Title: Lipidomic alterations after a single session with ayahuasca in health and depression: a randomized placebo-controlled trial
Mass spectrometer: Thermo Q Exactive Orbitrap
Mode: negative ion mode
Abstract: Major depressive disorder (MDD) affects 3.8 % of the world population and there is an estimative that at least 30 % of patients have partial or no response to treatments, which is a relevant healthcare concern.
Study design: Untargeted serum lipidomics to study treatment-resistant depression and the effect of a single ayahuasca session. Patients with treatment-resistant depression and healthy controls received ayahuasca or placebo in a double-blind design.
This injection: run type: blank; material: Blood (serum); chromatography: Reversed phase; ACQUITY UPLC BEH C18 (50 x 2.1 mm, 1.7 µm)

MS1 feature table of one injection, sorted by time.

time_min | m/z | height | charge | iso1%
7.31 | 457.9980 | 5.5e4 | - | -
7.32 | 234.9758 | 8.1e4 | - | -
7.32 | 472.9171 | 6.4e4 | - | -
7.32 | 294.1791 | 6.2e4 | - | -
7.34 | 184.0980 | 6.2e4 | - | -
7.34 | 378.9849 | 5.2e4 | - | -
7.35 | 173.0455 | 8.7e4 | - | -
7.35 | 492.2477 | 7.3e4 | - | -
7.35 | 178.1237 | 6.2e4 | - | -
7.35 | 327.1449 | 6.1e4 | - | -
7.35 | 407.2657 | 5.8e4 | - | -
7.36 | 237.9506 | 8.2e4 | - | -
7.36 | 371.1707 | 7.3e4 | - | -
7.36 | 303.1451 | 7.1e4 | - | -
7.36 | 123.0565 | 7.1e4 | - | -
7.36 | 234.9287 | 6.7e4 | - | -
7.36 | 127.0765 | 5.7e4 | - | -
7.36 | 223.0279 | 5.3e4 | - | -
7.37 | 187.1340 | 1.1e5 | - | -
7.37 | 215.1653 | 8.4e4 | - | -
7.37 | 230.0281 | 8.0e4 | - | -
7.37 | 175.0975 | 7.7e4 | - | -
7.37 | 261.1344 | 5.1e4 | - | -
7.38 | 465.3422 | 1.5e5 | - | -
7.38 | 274.8800 | 6.6e4 | - | -
7.38 | 300.9122 | 6.1e4 | - | -
7.40 | 125.9000 | 9.7e4 | - | -
7.40 | 259.1189 | 6.7e4 | - | -
7.40 | 223.7984 | 6.4e4 | - | -
7.40 | 298.2470 | 5.6e4 | - | -
7.40 | 137.0608 | 5.2e4 | - | -
7.41 | 216.9196 | 1.0e5 | - | -
7.41 | 172.1061 | 8.1e4 | - | -
7.41 | 141.0263 | 7.1e4 | - | -
7.41 | 146.9185 | 6.1e4 | - | -
7.41 | 199.0530 | 5.1e4 | - | -
7.42 | 376.8916 | 6.8e4 | - | -
7.43 | 269.1396 | 6.4e4 | - | -
7.43 | 274.9622 | 6.1e4 | - | -
7.43 | 226.1450 | 5.9e4 | - | -
7.43 | 469.3111 | 5.3e4 | - | -
7.45 | 141.0113 | 2.4e5 | - | -
7.46 | 156.9441 | 2.5e5 | - | -
7.46 | 141.0614 | 1.2e5 | - | -
7.46 | 217.0879 | 1.1e5 | - | -
7.46 | 293.9455 | 6.1e4 | - | -
7.47 | 280.2365 | 7.3e4 | - | -
7.47 | 231.9433 | 7.0e4 | - | -
7.47 | 188.9719 | 6.1e4 | - | -
7.48 | 433.9554 | 9.3e4 | - | -
7.48 | 375.1661 | 8.7e4 | - | -
7.48 | 418.9134 | 7.1e4 | - | -
7.48 | 614.9845 | 6.9e4 | - | -
7.48 | 569.2224 | 6.2e4 | - | -
7.48 | 375.2026 | 6.0e4 | - | -
7.48 | 311.2956 | 5.9e4 | - | -
7.48 | 687.5726 | 5.2e4 | - | -
7.50 | 157.9941 | 6.2e4 | - | -
7.51 | 522.2392 | 6.7e4 | - | -
7.51 | 178.1238 | 5.6e4 | - | -
7.51 | 153.0921 | 5.2e4 | - | -
7.52 | 217.0206 | 6.6e4 | - | -
7.52 | 127.9966 | 6.4e4 | - | -
7.52 | 358.9511 | 6.3e4 | - | -
7.52 | 845.6111 | 5.8e4 | - | -
7.53 | 412.9505 | 7.7e4 | - | -
7.53 | 147.0133 | 6.7e4 | - | -
7.55 | 467.2863 | 1.4e5 | - | -
7.55 | 146.9598 | 1.1e5 | - | -
7.55 | 216.9159 | 9.1e4 | - | -
7.55 | 364.9283 | 7.9e4 | - | -
7.55 | 461.2402 | 7.8e4 | - | -
7.55 | 149.0095 | 7.0e4 | - | -
7.55 | 161.0455 | 6.9e4 | - | -
7.55 | 139.0767 | 6.0e4 | - | -
7.55 | 256.9582 | 6.0e4 | - | -
7.56 | 255.9607 | 9.2e4 | - | -
7.56 | 356.9769 | 7.7e4 | - | -
7.56 | 213.0155 | 7.4e4 | - | -
7.57 | 165.0408 | 8.7e4 | - | -
7.57 | 291.0077 | 7.0e4 | - | -
7.57 | 305.1606 | 6.8e4 | - | -
7.57 | 125.9002 | 6.3e4 | - | -
7.57 | 201.0205 | 5.7e4 | - | -
7.57 | 153.0387 | 5.5e4 | - | -
7.58 | 141.0116 | 2.4e5 | - | -
7.58 | 140.9721 | 1.3e5 | - | -
7.58 | 127.0764 | 6.6e4 | - | -
7.58 | 216.9860 | 6.2e4 | - | -
7.60 | 118.0412 | 9.6e4 | - | -
7.60 | 136.0166 | 7.0e4 | - | -
7.60 | 285.1344 | 5.2e4 | - | -
7.63 | 347.8782 | 6.5e4 | - | -
7.63 | 231.0873 | 6.3e4 | - | -
7.64 | 240.9456 | 6.9e4 | - | -
7.64 | 555.3023 | 6.3e4 | - | -
7.66 | 410.1627 | 6.6e4 | - | -
7.66 | 389.2185 | 6.1e4 | - | -
7.66 | 327.0004 | 6.0e4 | - | -
7.67 | 211.9314 | 8.6e4 | - | -
7.67 | 251.1484 | 6.4e4 | - | -
7.67 | 405.2131 | 6.0e4 | - | -
7.67 | 274.9624 | 5.6e4 | - | -
7.67 | 209.0671 | 5.2e4 | - | -
7.68 | 141.0116 | 2.4e5 | - | -
7.68 | 116.0799 | 7.8e4 | - | -
7.68 | 212.9285 | 6.2e4 | - | -
7.69 | 412.9506 | 6.6e4 | - | -
7.69 | 185.0280 | 6.1e4 | - | -
7.71 | 140.9721 | 1.2e5 | - | -
7.71 | 396.9831 | 9.0e4 | - | -
7.71 | 168.0302 | 8.8e4 | - | -
7.71 | 347.1712 | 7.2e4 | - | -
7.71 | 375.1662 | 6.6e4 | - | -
7.71 | 167.0714 | 5.3e4 | - | -
7.71 | 294.1790 | 5.3e4 | - | -
7.72 | 140.9736 | 1.0e5 | - | -
7.72 | 396.1464 | 7.4e4 | - | -
7.72 | 378.0589 | 6.3e4 | - | -
7.72 | 317.1966 | 5.4e4 | - | -
7.73 | 234.9288 | 7.8e4 | - | -
7.73 | 334.9928 | 7.4e4 | - | -
7.73 | 127.9965 | 7.0e4 | - | -
7.73 | 194.9398 | 5.1e4 | - | -
7.74 | 221.9994 | 6.8e4 | - | -
7.76 | 248.0800 | 1.1e5 | - | -
7.76 | 332.8838 | 1.0e5 | - | -
7.76 | 142.9098 | 6.1e4 | - | -
7.76 | 470.8291 | 6.0e4 | - | -
7.76 | 261.1345 | 5.7e4 | - | -
7.77 | 123.0564 | 7.6e4 | - | -
7.77 | 534.8212 | 6.3e4 | - | -
7.77 | 475.2544 | 5.4e4 | - | -
7.78 | 435.8610 | 8.9e4 | - | -
7.78 | 249.1497 | 8.7e4 | - | -
7.78 | 161.0456 | 8.0e4 | - | -
7.78 | 331.1763 | 6.2e4 | - | -
7.78 | 371.1706 | 6.1e4 | - | -
7.78 | 301.1657 | 5.6e4 | - | -
7.79 | 136.8630 | 7.3e4 | - | -
7.79 | 117.0558 | 6.6e4 | - | -
7.79 | 508.8130 | 6.1e4 | - | -
7.79 | 315.1812 | 5.4e4 | - | -
7.81 | 141.0114 | 2.4e5 | - | -
7.81 | 319.0339 | 8.4e4 | - | -
7.81 | 186.1581 | 6.5e4 | - | -
7.82 | 172.1061 | 8.0e4 | - | -
7.82 | 339.3269 | 7.3e4 | - | -
7.83 | 512.8386 | 1.2e5 | - | -
7.83 | 327.2543 | 7.8e4 | - | -
7.83 | 333.1555 | 7.8e4 | - | -
7.83 | 163.0765 | 6.8e4 | - | -
7.83 | 257.1763 | 6.4e4 | - | -
7.84 | 169.0170 | 7.4e4 | - | -
7.85 | 639.2647 | 1.0e5 | - | -
7.85 | 287.0446 | 8.5e4 | - | -
7.85 | 229.1444 | 8.2e4 | - | -
7.85 | 461.2397 | 7.0e4 | - | -
7.87 | 572.8049 | 9.9e4 | - | -
7.87 | 598.2195 | 8.2e4 | - | -
7.87 | 226.1450 | 7.8e4 | - | -
7.87 | 157.9942 | 6.6e4 | - | -
7.88 | 229.1080 | 8.0e4 | - | -
7.88 | 213.0769 | 7.6e4 | - | -
7.88 | 245.1031 | 6.8e4 | - | -
7.88 | 407.1871 | 6.7e4 | - | -
7.88 | 153.0921 | 6.6e4 | - | -
7.88 | 654.8086 | 6.4e4 | - | -
7.89 | 259.1553 | 8.0e4 | - | -
7.89 | 283.1555 | 7.4e4 | - | -
7.90 | 453.2986 | 1.1e5 | - | -
7.90 | 389.1819 | 7.8e4 | - | -
7.90 | 393.1711 | 7.2e4 | - | -
7.92 | 465.0408 | 1.1e5 | - | -
7.92 | 372.8656 | 9.9e4 | - | -
7.92 | 182.9887 | 6.4e4 | - | -
7.93 | 361.1869 | 9.8e4 | - | -
7.93 | 118.0412 | 8.9e4 | - | -
7.93 | 217.0170 | 7.3e4 | - | -
7.93 | 429.2122 | 7.0e4 | - | -
7.93 | 223.0282 | 6.4e4 | - | -
7.93 | 185.0278 | 5.8e4 | - | -
7.94 | 217.1082 | 1.1e5 | - | -
7.94 | 171.0664 | 9.2e4 | - | -
7.94 | 377.0037 | 8.0e4 | - | -
7.94 | 316.9248 | 7.6e4 | - | -
7.94 | 231.0873 | 7.4e4 | - | -
7.94 | 171.0201 | 7.2e4 | - | -
7.94 | 871.6935 | 5.9e4 | - | -
7.96 | 215.1654 | 8.5e4 | - | -
7.96 | 255.1240 | 8.2e4 | - | -
7.96 | 478.9343 | 6.6e4 | - | -
7.96 | 433.2087 | 6.2e4 | - | -
7.97 | 685.6010 | 6.8e4 | - | -
7.97 | 249.1498 | 6.3e4 | - | -
7.98 | 352.9489 | 1.0e5 | - | -
7.98 | 283.1916 | 7.6e4 | - | -
7.98 | 209.0671 | 6.9e4 | - | -
7.98 | 300.9122 | 6.5e4 | - | -
7.99 | 140.9727 | 1.4e5 | - | -
7.99 | 549.2591 | 8.5e4 | - | -
8.00 | 283.1552 | 9.8e4 | - | -
8.00 | 257.1031 | 9.2e4 | - | -
8.00 | 305.1607 | 7.6e4 | - | -
8.00 | 442.9795 | 5.7e4 | - | -
8.02 | 843.5932 | 2.1e5 | - | -
8.02 | 285.2073 | 1.2e5 | - | -
8.02 | 125.9002 | 9.3e4 | - | -
8.02 | 396.8769 | 8.8e4 | - | -
8.02 | 763.5871 | 8.7e4 | - | -
8.02 | 116.0798 | 7.8e4 | - | -
8.02 | 405.2133 | 6.9e4 | - | -
8.02 | 184.0979 | 5.6e4 | - | -
8.03 | 569.2222 | 9.5e4 | - | -
8.03 | 186.1136 | 9.1e4 | - | -
8.03 | 216.9188 | 8.5e4 | - | -
8.03 | 332.8836 | 6.8e4 | - | -
8.04 | 141.0123 | 1.7e5 | - | -
8.04 | 300.2626 | 1.6e5 | - | -
8.04 | 357.1919 | 1.2e5 | - | -
8.04 | 213.0155 | 1.1e5 | - | -
8.04 | 298.2471 | 9.9e4 | - | -
8.04 | 241.1810 | 9.7e4 | - | -
8.04 | 270.8987 | 9.4e4 | - | -
8.04 | 225.1133 | 7.6e4 | - | -
8.04 | 408.8689 | 7.2e4 | - | -
8.05 | 248.0799 | 1.8e5 | - | -
8.05 | 299.1499 | 1.2e5 | - | -
8.05 | 298.1566 | 1.1e5 | - | -
8.05 | 625.2369 | 9.8e4 | - | -
8.05 | 241.1447 | 9.6e4 | - | -
8.05 | 182.9887 | 9.0e4 | - | -
8.05 | 556.8576 | 9.0e4 | - | -
8.05 | 341.2334 | 6.9e4 | - | -
8.05 | 227.0925 | 6.6e4 | - | -
8.07 | 318.0369 | 1.3e5 | - | -
8.07 | 157.0505 | 1.1e5 | - | -
8.07 | 227.1291 | 1.1e5 | - | -
8.07 | 333.1554 | 9.1e4 | - | -
8.08 | 414.8868 | 2.3e5 | - | -
8.08 | 567.2244 | 2.0e5 | - | -
8.08 | 465.5801 | 1.9e5 | - | -
8.08 | 401.2186 | 1.5e5 | - | -
8.08 | 259.1189 | 1.1e5 | - | -
8.08 | 301.1659 | 1.0e5 | - | -
8.08 | 291.0074 | 8.4e4 | - | -
8.08 | 390.2951 | 8.0e4 | - | -
8.09 | 141.0115 | 2.5e5 | - | -
8.09 | 468.2469 | 2.1e5 | - | -
8.09 | 301.0778 | 1.2e5 | - | -
8.09 | 538.9992 | 1.2e5 | - | -
8.09 | 452.0734 | 1.2e5 | - | -
8.09 | 216.0044 | 1.1e5 | - | -
8.09 | 127.0765 | 9.7e4 | - | -
8.09 | 149.0095 | 8.2e4 | - | -
8.10 | 660.5537 | 1.9e5 | 1 | 59
8.10 | 624.2360 | 1.9e5 | - | -
8.10 | 599.2155 | 1.3e5 | - | -
8.10 | 503.2861 | 9.1e4 | - | -
8.10 | 341.2695 | 7.9e4 | - | -
8.12 | 227.1654 | 1.8e5 | - | -
8.12 | 142.0121 | 1.2e5 | - | -
8.12 | 453.3943 | 1.1e5 | - | -
8.12 | 256.9463 | 9.4e4 | - | -
8.13 | 465.0319 | 1.5e5 | - | -
8.13 | 412.8958 | 1.5e5 | - | -
8.13 | 280.2365 | 1.3e5 | - | -
8.13 | 425.0535 | 9.4e4 | - | -
8.14 | 203.0295 | 1.2e5 | - | -
8.14 | 131.0713 | 1.1e5 | - | -
8.14 | 475.2539 | 9.4e4 | - | -
8.14 | 245.1032 | 9.2e4 | - | -
8.14 | 430.8355 | 8.6e4 | - | -
8.15 | 379.2524 | 2.3e5 | - | -
8.15 | 243.1602 | 1.2e5 | - | -
8.15 | 763.5878 | 1.1e5 | - | -
8.15 | 418.3258 | 1.1e5 | - | -
8.15 | 354.0138 | 1.0e5 | - | -
8.16 | 192.1395 | 1.3e5 | - | -
8.16 | 389.1818 | 1.3e5 | - | -
8.16 | 259.1554 | 1.2e5 | - | -
8.16 | 532.2867 | 1.1e5 | - | -
8.16 | 445.2431 | 1.0e5 | - | -
8.16 | 471.2624 | 1.0e5 | - | -
8.16 | 305.1607 | 8.0e4 | - | -
8.18 | 101.0608 | 1.7e5 | - | -
8.18 | 331.1764 | 1.2e5 | - | -
8.18 | 487.2097 | 9.9e4 | - | -
8.18 | 358.9458 | 8.7e4 | - | -
8.19 | 327.2539 | 1.5e5 | - | -
8.19 | 431.2280 | 1.5e5 | - | -
8.19 | 359.2079 | 9.1e4 | - | -
8.20 | 449.0985 | 1.5e5 | - | -
8.20 | 243.1238 | 1.5e5 | - | -
8.20 | 273.1345 | 1.4e5 | - | -
8.20 | 298.1565 | 1.2e5 | - | -
8.20 | 378.0596 | 9.2e4 | - | -
8.20 | 387.2747 | 8.9e4 | - | -
8.20 | 271.1917 | 8.6e4 | - | -
8.21 | 492.2469 | 2.6e5 | - | -
8.21 | 242.2207 | 2.5e5 | - | -
8.21 | 112.0016 | 1.5e5 | - | -
8.21 | 141.0619 | 1.4e5 | - | -
8.21 | 126.9872 | 1.1e5 | - | -
8.21 | 371.1706 | 1.1e5 | - | -
8.21 | 503.2864 | 1.1e5 | - | -
8.21 | 301.1294 | 9.3e4 | - | -
8.23 | 465.0476 | 2.4e5 | - | -
8.23 | 438.2779 | 1.4e5 | - | -
8.23 | 216.9890 | 1.1e5 | - | -
8.23 | 241.1811 | 9.8e4 | - | -
8.24 | 816.5764 | 2.7e5 | 1 | 57
8.24 | 201.0769 | 1.5e5 | - | -
8.24 | 327.1807 | 1.4e5 | - | -
8.24 | 371.2082 | 1.3e5 | - | -
8.24 | 287.1140 | 8.4e4 | - | -
8.25 | 647.5112 | 2.1e5 | - | -
8.25 | 375.2028 | 1.4e5 | - | -
8.25 | 203.0297 | 1.2e5 | - | -
8.25 | 224.9931 | 1.1e5 | - | -
8.25 | 495.4423 | 1.0e5 | - | -
8.25 | 415.2327 | 9.9e4 | - | -
8.25 | 561.4519 | 9.6e4 | - | -
8.26 | 844.6068 | 3.1e5 | - | -
8.26 | 331.1398 | 1.9e5 | - | -
8.26 | 621.2978 | 1.6e5 | - | -
8.26 | 173.0819 | 1.2e5 | - | -
8.26 | 275.1502 | 1.1e5 | - | -
8.26 | 149.0094 | 9.7e4 | - | -
8.27 | 253.2175 | 2.6e5 | - | -
8.27 | 200.1738 | 1.1e5 | - | -
8.27 | 183.0045 | 7.9e4 | - | -
8.29 | 411.3483 | 1.9e5 | - | -
8.29 | 437.0254 | 1.6e5 | - | -
8.29 | 302.9990 | 1.3e5 | - | -
8.29 | 343.1760 | 1.2e5 | - | -
8.29 | 131.0614 | 1.1e5 | - | -
8.29 | 299.1864 | 8.1e4 | - | -
8.30 | 141.0921 | 1.7e5 | - | -
8.30 | 300.0809 | 1.6e5 | - | -
8.30 | 171.0199 | 1.2e5 | - | -
8.30 | 314.9805 | 1.1e5 | - | -
8.30 | 259.1553 | 1.1e5 | - | -
8.30 | 231.0874 | 9.7e4 | - | -
8.30 | 341.1969 | 9.7e4 | - | -
8.30 | 291.0078 | 9.6e4 | - | -
8.31 | 465.4305 | 3.3e5 | - | -
8.31 | 445.2677 | 1.7e5 | - | -
8.31 | 141.0614 | 1.6e5 | - | -
8.31 | 641.2611 | 1.6e5 | - | -
8.31 | 245.1033 | 1.1e5 | - | -
8.32 | 285.2707 | 2.2e5 | - | -
8.32 | 276.9430 | 1.6e5 | - | -
8.32 | 466.5774 | 1.5e5 | - | -
8.32 | 157.0506 | 1.4e5 | - | -
8.32 | 217.1081 | 1.3e5 | - | -
8.32 | 495.3178 | 1.2e5 | - | -
8.32 | 203.0292 | 1.1e5 | - | -
8.32 | 663.5305 | 9.8e4 | - | -
8.34 | 597.2184 | 2.0e5 | - | -
8.34 | 351.2207 | 1.6e5 | - | -
8.34 | 466.3539 | 1.5e5 | - | -
8.34 | 354.0139 | 1.3e5 | - | -
8.34 | 390.9144 | 1.0e5 | - | -
8.34 | 317.1967 | 8.9e4 | - | -
8.35 | 202.0295 | 2.6e5 | - | -
8.35 | 264.9463 | 1.2e5 | - | -
8.35 | 387.3295 | 1.2e5 | - | -
8.35 | 495.3469 | 1.2e5 | - | -
8.36 | 271.2282 | 1.6e5 | - | -
8.36 | 134.8651 | 1.2e5 | - | -
8.36 | 676.2907 | 1.2e5 | - | -
8.36 | 443.2284 | 1.0e5 | - | -
8.37 | 298.1566 | 1.9e5 | - | -
8.37 | 446.2605 | 1.7e5 | - | -
8.37 | 586.3337 | 1.6e5 | - | -
8.37 | 449.0989 | 1.4e5 | - | -
8.37 | 466.0424 | 1.4e5 | - | -
8.37 | 173.0455 | 1.1e5 | - | -
8.39 | 144.1111 | 2.3e5 | - | -
8.39 | 466.3376 | 1.8e5 | - | -
8.39 | 183.0330 | 1.4e5 | - | -
8.39 | 599.2159 | 1.2e5 | - | -
8.39 | 399.2382 | 1.0e5 | - | -
8.39 | 543.3194 | 9.5e4 | - | -
8.40 | 465.5825 | 2.9e5 | - | -
8.40 | 465.0486 | 2.6e5 | - | -
8.40 | 185.0278 | 1.8e5 | - | -
8.40 | 318.9954 | 1.7e5 | - | -
8.40 | 199.1340 | 1.7e5 | - | -
8.40 | 465.2341 | 1.6e5 | - | -
8.40 | 278.0008 | 1.1e5 | - | -
8.41 | 178.0955 | 1.8e5 | - | -
8.41 | 532.2866 | 1.7e5 | - | -
8.41 | 113.0609 | 1.1e5 | - | -
8.42 | 141.0112 | 2.9e5 | - | -
8.42 | 621.2079 | 2.2e5 | - | -
8.42 | 173.1183 | 1.7e5 | - | -
8.42 | 694.2472 | 1.5e5 | - | -
8.42 | 415.1978 | 1.3e5 | - | -
